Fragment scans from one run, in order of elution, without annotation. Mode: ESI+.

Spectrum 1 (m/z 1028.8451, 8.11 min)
149.0233 11
167.0349 4
261.1478 3
279.1591 7
330.2775 3
339.2899 39
391.2841 87
408.3093 2
603.5320 94
621.5451 10
638.5695 100
1011.7494 4
1028.8441 22

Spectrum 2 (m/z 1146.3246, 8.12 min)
221.0830 1
223.0615 1
281.0534 3
297.0848 1
299.0650 2
341.0193 5
355.0692 12
369.1298 1
371.1009 11
391.2635 1
429.0896 8
445.1196 10
503.1041 6
519.1360 2
577.1271 1
603.5298 2
725.1777 1
815.2081 1
835.1730 3
835.6697 5
836.1590 4
848.6844 1
889.2341 1
1095.2712 1
1111.2563 2
1111.2787 4
1111.3147 3
1146.3230 100

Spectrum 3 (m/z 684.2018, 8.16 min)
73.0487 1
147.0658 1
149.0449 1
207.0309 2
221.0833 5
225.0433 1
266.9984 2
281.0509 3
285.0072 1
295.1008 2
299.0628 1
324.9863 1
341.0170 19
355.0690 13
359.0266 3
400.9813 3
429.0874 31
445.1187 1
475.0032 1
489.0529 1
684.1983 100

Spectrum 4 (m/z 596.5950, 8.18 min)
284.2887 23
312.3244 7
369.3610 4
560.5741 18
578.5782 61
578.6082 19
596.5926 100

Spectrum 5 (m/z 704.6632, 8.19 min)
59.0641 19
184.0749 51
186.0741 9
704.6562 100

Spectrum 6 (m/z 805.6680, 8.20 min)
59.0663 5
184.0741 100
185.0765 17
186.0847 32
413.2620 67
414.2743 29
415.2912 13
622.4963 31
745.5154 9

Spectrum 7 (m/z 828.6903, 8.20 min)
184.0737 17
185.0782 1
252.2705 1
264.2724 3
384.3814 1
614.6251 1
618.6177 2
630.6144 7
632.6468 1
648.6287 11
656.6293 1
666.6590 1
770.5872 1
780.6177 1
810.6796 26
815.7028 1
816.7205 1
817.6955 1
828.6822 100

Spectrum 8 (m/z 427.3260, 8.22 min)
162.9439 20
264.2627 5
418.3228 46
427.3293 100

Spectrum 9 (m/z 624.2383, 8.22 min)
147.0654 10
149.0524 11
207.0328 30
221.0828 84
239.1005 10
267.0011 3
281.0488 28
295.1045 50
299.0582 11
355.0611 12
369.1109 8
369.1267 52
607.2019 28
624.2295 100

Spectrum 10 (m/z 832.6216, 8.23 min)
140.1508 2
184.0753 10
355.0638 5
385.2664 21
448.3576 22
508.2825 5
649.5005 3
669.6370 1
691.5867 2
762.6501 4
773.5198 6
814.6829 2
832.6160 100

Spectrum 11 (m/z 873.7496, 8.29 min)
184.0728 17
815.6957 100
873.7466 15

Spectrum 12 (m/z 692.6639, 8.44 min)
59.0635 13
88.1115 1
209.1205 1
262.2499 1
262.2630 1
342.3040 1
369.3567 1
413.2723 1
454.4235 1
577.5143 5
606.5915 2
616.5892 1
628.5797 1
657.3519 1
657.5557 1
657.5817 4
674.6400 1
675.5338 1
675.5522 1
690.4419 2
692.6605 100

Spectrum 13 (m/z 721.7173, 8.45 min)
59.0625 7
88.1130 17
167.0348 3
184.0741 4
205.0857 4
252.2685 3
264.2671 34
282.2794 6
313.1487 4
314.1472 3
321.2137 7
340.3589 3
370.3450 4
392.2954 3
404.3206 3
405.3236 5
423.3408 3
451.2216 2
465.3371 4
580.5282 19
586.5898 12
604.6003 100
616.5945 13
622.6112 29
630.6218 7
648.6204 5
661.5061 8
721.7173 71

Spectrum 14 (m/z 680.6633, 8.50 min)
59.0633 19
264.2708 2
327.0857 1
381.2979 1
383.1374 1
383.3156 1
439.2007 1
495.2625 7
519.4288 1
551.3239 6
604.6042 5
607.3846 10
662.6550 1
663.4499 29
680.6623 100

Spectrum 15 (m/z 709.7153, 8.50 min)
59.0657 1
88.1137 40
264.2671 8
574.6182 1
586.5873 5
604.6016 26
605.5735 4
622.4943 3
622.6151 13
630.6135 2
648.6166 2
709.7141 100

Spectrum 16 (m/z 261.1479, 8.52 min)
98.9755 100
99.9767 14
99.9880 5
116.9871 5
140.0019 23
141.0046 44
158.9921 18
159.0365 18
160.0029 33
177.0066 26
201.0285 41
226.1927 7

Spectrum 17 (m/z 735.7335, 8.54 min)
88.1142 37
262.2546 2
264.2687 6
282.2745 7
339.2896 4
419.3006 1
604.6095 2
612.6190 6
630.6172 28
648.6263 12
657.5248 1
675.5047 2
718.5399 2
735.7324 100

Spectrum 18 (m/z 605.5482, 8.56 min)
59.0621 1
224.2388 2
236.2361 20
237.2400 6
255.2485 5
264.2745 14
265.2718 8
279.1166 2
335.1750 14
575.6111 4
587.5881 4
587.6070 2
605.5439 100

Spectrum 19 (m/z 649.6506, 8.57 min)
262.2508 22
263.2556 13
264.2675 10
265.2726 7
280.2623 3
281.2650 2
601.6094 3
613.6076 11
630.6173 3
631.6189 100

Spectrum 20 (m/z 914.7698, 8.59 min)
88.1142 6
267.1254 1
644.6046 2
670.6180 4
848.6656 20
897.7244 3
914.7653 100

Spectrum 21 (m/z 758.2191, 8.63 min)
147.0646 1
149.0451 1
207.0325 1
221.0843 3
225.0418 1
267.0005 1
281.0497 16
295.1023 1
299.0616 3
326.9659 2
341.0174 8
355.0702 6
359.0275 1
400.9802 1
415.0359 6
429.0862 10
445.1271 1
475.0039 1
503.1053 14
741.1926 1
758.2195 100

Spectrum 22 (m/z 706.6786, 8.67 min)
59.0628 17
265.2514 1
305.2749 1
333.2805 14
339.2837 5
367.3480 3
385.3424 11
407.3088 9
409.3189 1
409.3318 1
591.5692 1
630.6165 4
648.6213 1
671.5549 17
689.5663 13
689.6027 3
706.6779 100

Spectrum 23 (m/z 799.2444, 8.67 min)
59.0615 8
59.0752 1
149.0213 8
149.0306 3
184.0664 13
279.1583 7
391.2794 46
660.4807 11
799.2564 100

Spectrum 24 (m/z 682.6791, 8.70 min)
59.0633 20
88.1121 3
264.2690 11
265.2695 6
268.2616 3
282.2748 9
283.2821 4
369.3493 2
496.2733 7
497.2705 2
552.3376 6
553.3179 4
553.3322 9
601.6124 4
608.3958 8
609.3879 4
609.4047 2
609.4340 2
618.6210 8
619.6243 48
624.6242 4
637.6181 23
637.6445 7
647.5739 7
647.5999 3
665.4562 70
665.6366 14
682.6708 100

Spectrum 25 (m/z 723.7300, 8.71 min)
88.1134 30
264.2693 4
282.2826 1
369.3517 1
370.3580 1
600.5994 1
618.6157 20
624.6237 1
636.6289 7
706.4855 2
723.7289 100

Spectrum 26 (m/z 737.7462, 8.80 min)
59.0636 13
59.9084 2
88.1142 22
102.1284 37
194.9919 2
195.9939 3
414.2649 6
430.3784 6
432.2690 3
436.3439 4
466.2877 3
579.5258 9
579.5460 7
618.6222 9
620.6246 9
632.6222 11
638.6321 16
650.6635 7
684.5624 2
702.5656 30
720.4987 4
720.5741 14
720.5886 9
720.6003 8
737.7422 100

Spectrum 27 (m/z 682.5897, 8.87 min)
296.2922 2
339.2854 2
383.3169 44
385.3440 5
409.3322 19
411.3371 7
437.3642 16
465.3931 14
493.4160 3
495.4363 7
496.2667 2
497.2733 8
521.4589 10
549.4769 5
549.4956 7
551.3837 2
553.3323 4
577.5133 21
605.5261 4
609.4062 10
646.6515 2
647.5822 6
664.4447 2
664.6592 35
665.4540 30
665.5624 7
665.5762 2
682.5945 100

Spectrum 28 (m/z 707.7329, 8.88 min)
88.1137 38
121.1015 1
317.1444 1
337.2639 9
338.2817 4
409.3683 7
410.3609 2
410.3809 2
429.3621 2
587.3811 1
588.3478 3
592.5608 2
601.3589 7
608.6332 1
620.6267 4
620.6511 1
638.6453 3
639.6443 1
644.6434 6
648.5468 2
662.6433 2
672.5821 3
672.6227 5
690.5937 6
707.7377 100

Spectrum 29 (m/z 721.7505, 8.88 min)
59.0643 28
88.1137 30
102.1295 29
149.0286 15
184.0716 22
258.2341 8
262.2525 4
268.2990 6
279.1550 8
313.1412 20
314.1523 28
369.3490 65
370.3499 35
370.3660 22
392.2759 7
449.3497 8
451.2090 24
451.2289 8
580.5340 100
622.6312 12
634.6516 27
635.6546 6
658.6531 12
686.5459 6
686.5811 10
686.6130 26
704.5923 11

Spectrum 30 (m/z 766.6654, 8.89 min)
88.1130 16
102.1324 9
171.1162 10
184.0743 76
369.3613 7
376.2569 10
423.3038 8
579.5333 40
580.5345 37
580.5502 6
581.5430 100
625.5011 6
660.6141 13
685.3076 7
706.4911 44
706.5981 10
707.4984 25
730.5756 23
749.4994 28
749.6091 7
766.6740 61

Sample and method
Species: Homo sapiens
Clinical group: metabolic syndrome
Time: visit 4
Material: plasma
Project: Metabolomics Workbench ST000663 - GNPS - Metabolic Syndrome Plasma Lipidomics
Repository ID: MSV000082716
